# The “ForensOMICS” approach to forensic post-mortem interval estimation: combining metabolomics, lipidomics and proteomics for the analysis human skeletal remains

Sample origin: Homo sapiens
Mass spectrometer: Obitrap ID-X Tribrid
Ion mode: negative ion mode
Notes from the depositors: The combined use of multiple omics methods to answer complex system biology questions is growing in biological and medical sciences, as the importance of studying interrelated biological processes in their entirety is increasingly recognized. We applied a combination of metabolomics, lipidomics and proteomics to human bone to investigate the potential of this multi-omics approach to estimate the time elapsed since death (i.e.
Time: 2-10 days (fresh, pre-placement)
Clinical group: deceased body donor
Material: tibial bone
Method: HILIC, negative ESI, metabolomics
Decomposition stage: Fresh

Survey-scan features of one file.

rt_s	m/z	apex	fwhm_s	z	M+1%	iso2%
101	669.319	9.6e4	6	-	-	-
101	596.302	9.6e4	7	-	-	-
101	415.181	9.4e4	8	-	-	-
101	542.257	8.8e4	4	-	-	-
101	500.233	8.7e4	8	-	-	-
101	451.195	8.4e4	9	-	-	-
101	683.333	8.4e4	3	-	-	-
101	699.329	8.3e4	5	-	-	-
101	371.242	8.2e4	7	-	-	-
101	544.273	8.1e4	9	-	-	-
101	468.207	7.9e4	7	-	-	-
101	651.344	7.6e4	9	-	-	-
101	453.245	7.4e4	9	-	-	-
101	738.377	7.2e4	8	-	-	-
101	577.259	6.5e4	7	-	-	-
101	596.267	6.1e4	5	-	-	-
101	538.262	5.8e4	7	-	-	-
101	487.214	5.8e4	4	-	-	-
101	551.234	5.5e4	5	-	-	-
101	522.266	5.3e4	5	-	-	-
101	421.185	5.3e4	9	-	-	-
101	388.182	5.3e4	8	-	-	-
101	405.174	5.0e4	7	-	-	-
101	720.369	5.0e4	8	-	-	-
101	423.235	4.6e4	5	-	-	-
101	398.203	2.3e5	7	-	-	-
101	470.223	1.7e5	8	-	-	-
101	525.266	1.7e5	8	-	-	-
101	495.256	1.6e5	8	-	-	-
101	481.240	1.3e5	9	-	-	-
101	540.278	1.0e5	5	-	-	-
101	679.341	8.6e4	9	-	-	-
101	498.218	8.5e4	5	-	-	-
101	681.355	8.4e4	9	-	-	-
101	727.461	8.4e4	4	-	-	-
101	501.231	7.8e4	8	-	-	-
101	478.227	7.7e4	5	-	-	-
101	409.221	7.3e4	8	-	-	-
101	465.245	7.0e4	8	-	-	-
101	357.226	7.0e4	8	-	-	-
101	473.236	6.9e4	11	-	-	-
101	537.235	6.9e4	9	-	-	-
101	583.271	6.8e4	6	-	-	-
101	487.252	6.8e4	11	-	-	-
101	406.184	6.8e4	4	-	-	-
101	407.168	6.4e4	4	-	-	-
101	381.263	6.2e4	8	-	-	-
101	667.339	6.2e4	8	-	-	-
101	411.186	6.0e4	7	-	-	-
101	467.190	5.6e4	8	-	-	-
102	803.067	2.3e5	5	1	51	-
102	555.276	1.6e5	7	-	-	-
102	412.182	1.5e5	7	-	-	-
102	382.208	1.4e5	6	-	-	-
102	486.255	1.4e5	6	-	-	-
102	355.211	1.4e5	5	-	-	-
102	380.975	1.3e5	5	-	-	-
102	385.171	1.1e5	7	-	-	-
102	445.206	1.1e5	7	-	-	-
102	452.213	1.1e5	6	-	-	-
102	711.366	1.0e5	5	-	-	-
102	569.292	9.5e4	8	-	-	-
102	537.265	8.8e4	10	-	-	-
102	507.255	8.7e4	8	-	-	-
102	469.277	7.9e4	6	-	-	-
102	433.205	7.5e4	5	-	-	-
102	375.216	7.4e4	5	-	-	-
102	628.329	7.2e4	7	-	-	-
102	479.224	6.9e4	8	-	-	-
102	447.222	6.8e4	8	-	-	-
102	512.233	6.4e4	6	-	-	-
102	482.223	6.4e4	6	-	-	-
102	567.276	6.1e4	11	-	-	-
102	416.177	5.7e4	6	-	-	-
102	485.271	5.1e4	5	-	-	-
102	406.207	4.4e4	5	-	-	-
103	396.187	2.1e5	8	1	30	-
103	428.213	1.9e5	8	-	-	-
103	527.282	1.3e5	8	-	-	-
103	484.239	1.3e5	7	-	-	-
103	506.987	1.2e5	5	-	-	-
103	626.313	1.1e5	6	-	-	-
103	555.351	1.1e5	9	-	-	-
103	392.975	1.0e5	4	-	-	-
103	450.233	1.0e5	6	-	-	-
103	384.223	9.8e4	5	-	-	-
103	493.240	9.8e4	8	-	-	-
103	441.195	9.5e4	5	-	-	-
103	359.221	9.5e4	5	-	-	-
103	554.293	9.4e4	9	-	-	-
103	498.255	9.3e4	5	-	-	-
103	379.247	9.2e4	7	-	-	-
103	566.292	8.9e4	5	-	-	-
103	361.150	8.4e4	9	-	-	-
103	361.237	8.4e4	11	-	-	-
103	446.224	8.3e4	8	-	-	-
103	768.388	8.2e4	5	-	-	-
103	494.969	8.1e4	5	-	-	-
103	354.176	8.1e4	10	-	-	-
103	395.191	8.0e4	7	-	-	-
103	522.982	8.0e4	7	-	-	-
103	553.335	7.9e4	6	-	-	-
103	652.328	7.7e4	5	-	-	-
103	683.371	7.5e4	4	-	-	-
103	488.233	7.5e4	7	-	-	-
103	366.176	7.5e4	7	-	-	-
103	634.317	7.1e4	3	-	-	-
103	725.445	7.0e4	5	-	-	-
103	491.212	6.8e4	5	-	-	-
103	456.971	6.6e4	3	-	-	-
103	441.246	6.5e4	5	-	-	-
103	493.276	6.5e4	7	-	-	-
103	398.166	6.1e4	5	-	-	-
103	378.176	6.1e4	6	-	-	-
103	358.160	6.0e4	4	-	-	-
103	533.234	5.9e4	3	-	-	-
103	495.237	5.1e4	5	-	-	-
103	472.239	1.8e5	5	-	-	-
103	416.213	1.6e5	8	-	-	-
103	440.213	1.5e5	8	-	-	-
103	396.223	1.3e5	7	-	-	-
103	557.292	1.3e5	9	-	-	-
103	539.281	1.3e5	7	-	-	-
103	444.208	1.3e5	8	-	-	-
103	529.261	1.3e5	8	-	-	-
103	529.298	1.1e5	5	-	-	-
103	438.197	1.1e5	7	-	-	-
103	438.234	1.1e5	5	-	-	-
103	541.297	1.1e5	6	-	-	-
103	555.313	9.8e4	12	-	-	-
103	571.308	9.7e4	7	-	-	-
103	431.212	9.5e4	5	-	-	-
103	422.202	9.5e4	7	-	-	-
103	499.288	9.2e4	6	-	-	-
103	397.170	8.6e4	6	-	-	-
103	521.271	8.2e4	8	-	-	-
103	408.187	8.2e4	9	-	-	-
103	501.267	8.1e4	8	-	-	-
103	371.155	7.9e4	7	-	-	-
103	640.330	7.7e4	9	-	-	-
103	381.176	7.6e4	7	-	-	-
103	403.181	7.4e4	6	-	-	-
103	389.203	7.4e4	5	-	-	-
103	515.246	7.4e4	8	-	-	-
103	471.258	7.2e4	15	-	-	-
103	552.363	7.0e4	4	-	-	-
103	375.187	6.9e4	4	-	-	-
103	551.282	6.5e4	7	-	-	-
103	496.238	6.4e4	5	-	-	-
103	880.454	6.4e4	4	-	-	-
103	379.196	6.0e4	4	-	-	-
104	355.197	2.2e5	5	-	-	-
104	454.229	2.0e5	6	-	-	-
104	410.202	2.0e5	8	-	-	-
104	470.260	1.9e5	6	-	-	-
104	412.218	1.8e5	7	-	-	-
104	357.176	1.8e5	7	-	-	-
104	424.218	1.8e5	6	-	-	-
104	426.234	1.7e5	6	-	-	-
104	369.176	1.7e5	7	-	-	-
104	414.197	1.6e5	8	-	-	-
104	355.228	1.5e5	6	-	-	-
104	401.202	1.5e5	7	-	-	-
104	387.187	1.5e5	7	-	-	-
104	383.191	1.5e5	7	-	-	-
104	456.244	1.4e5	6	-	-	-
104	399.186	1.3e5	7	-	-	-
104	430.229	1.2e5	7	-	-	-
104	509.271	1.2e5	7	-	-	-
104	458.260	1.2e5	4	-	-	-
104	458.224	1.2e5	9	-	-	-
104	403.218	1.1e5	5	-	-	-
104	388.219	1.1e5	5	-	-	-
104	468.244	1.0e5	7	-	-	-
104	413.201	1.0e5	8	-	-	-
104	417.197	9.4e4	6	-	-	-
104	553.297	9.1e4	5	-	-	-
104	412.255	9.1e4	5	-	-	-
104	394.207	9.0e4	7	-	-	-
104	388.170	8.9e4	6	-	-	-
104	386.203	8.9e4	9	-	-	-
104	483.256	8.7e4	8	-	-	-
104	525.302	8.7e4	15	-	-	-
104	586.320	8.2e4	8	-	-	-
104	400.218	8.1e4	6	-	-	-
104	471.220	7.9e4	9	-	-	-
104	481.278	7.5e4	5	-	-	-
104	457.227	7.3e4	5	-	-	-
104	354.213	7.2e4	8	-	-	-
104	502.250	6.9e4	6	-	-	-
104	535.018	6.7e4	10	-	-	-
104	613.354	6.5e4	11	-	-	-
104	436.218	6.2e4	10	-	-	-
104	482.260	6.0e4	8	-	-	-
104	508.238	5.8e4	4	-	-	-
104	472.220	5.6e4	7	-	-	-
104	517.240	5.6e4	5	-	-	-
104	417.233	5.4e4	4	-	-	-
104	580.307	4.8e4	8	-	-	-
104	371.192	2.0e5	8	-	-	-
